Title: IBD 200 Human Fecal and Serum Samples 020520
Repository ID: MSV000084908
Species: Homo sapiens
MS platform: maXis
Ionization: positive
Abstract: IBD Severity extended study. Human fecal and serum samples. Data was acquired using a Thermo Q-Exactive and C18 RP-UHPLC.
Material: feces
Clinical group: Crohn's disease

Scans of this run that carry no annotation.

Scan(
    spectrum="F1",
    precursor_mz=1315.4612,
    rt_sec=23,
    mass=np.array([163.057,325.112,326.113,423.150,487.167,488.169,649.215,650.220,811.271,973.317]),
    I=np.array([7,100,9,7,61,14,43,8,18,8])
)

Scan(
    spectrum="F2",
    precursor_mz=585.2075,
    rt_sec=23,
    mass=np.array([405.132,423.145,585.199]),
    I=np.array([11,6,100])
)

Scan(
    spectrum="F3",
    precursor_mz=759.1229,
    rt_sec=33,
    mass=np.array([121.063,122.066,138.090,139.093,540.007,622.029,623.033,624.037]),
    I=np.array([37,4,22,2,1,100,14,2])
)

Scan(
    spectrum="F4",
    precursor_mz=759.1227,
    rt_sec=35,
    mass=np.array([121.063,122.066,138.089,139.093,622.029,623.031,624.029]),
    I=np.array([33,3,22,3,100,16,2])
)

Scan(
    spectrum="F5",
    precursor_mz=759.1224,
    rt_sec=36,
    mass=np.array([121.063,122.066,138.089,139.092,622.029,623.031,624.038]),
    I=np.array([37,5,23,3,100,15,2])
)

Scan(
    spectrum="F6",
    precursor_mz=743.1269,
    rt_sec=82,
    mass=np.array([105.068,122.094,123.099,616.760,621.977,622.029,623.033]),
    I=np.array([21,19,12,5,7,100,19])
)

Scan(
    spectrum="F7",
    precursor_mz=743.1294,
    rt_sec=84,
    mass=np.array([105.068,106.070,122.095,376.872,622.029,623.030,644.013,705.971]),
    I=np.array([16,3,27,3,100,15,4,5])
)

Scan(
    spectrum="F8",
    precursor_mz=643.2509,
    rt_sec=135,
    mass=np.array([100.049,321.104,330.106,489.479,602.015,643.242]),
    I=np.array([2,4,7,2,2,100])
)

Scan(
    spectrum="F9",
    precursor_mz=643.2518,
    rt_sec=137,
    mass=np.array([249.077,321.102,330.103,332.092,582.014,583.217,625.237]),
    I=np.array([51,75,100,36,42,54,39])
)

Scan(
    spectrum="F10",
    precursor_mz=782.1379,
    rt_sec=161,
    mass=np.array([126.053,144.078,145.083,161.105,162.106,204.088,622.024,623.025]),
    I=np.array([4,100,6,38,3,5,21,7])
)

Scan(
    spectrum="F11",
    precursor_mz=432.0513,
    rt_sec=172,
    mass=np.array([256.013,257.015,258.010,259.013,260.007]),
    I=np.array([100,12,63,6,4])
)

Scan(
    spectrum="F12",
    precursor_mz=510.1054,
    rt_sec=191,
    mass=np.array([172.094,213.121,237.100,238.106,285.067,382.175,383.180,430.140,462.135,510.102]),
    I=np.array([8,11,100,9,11,25,12,21,12,11])
)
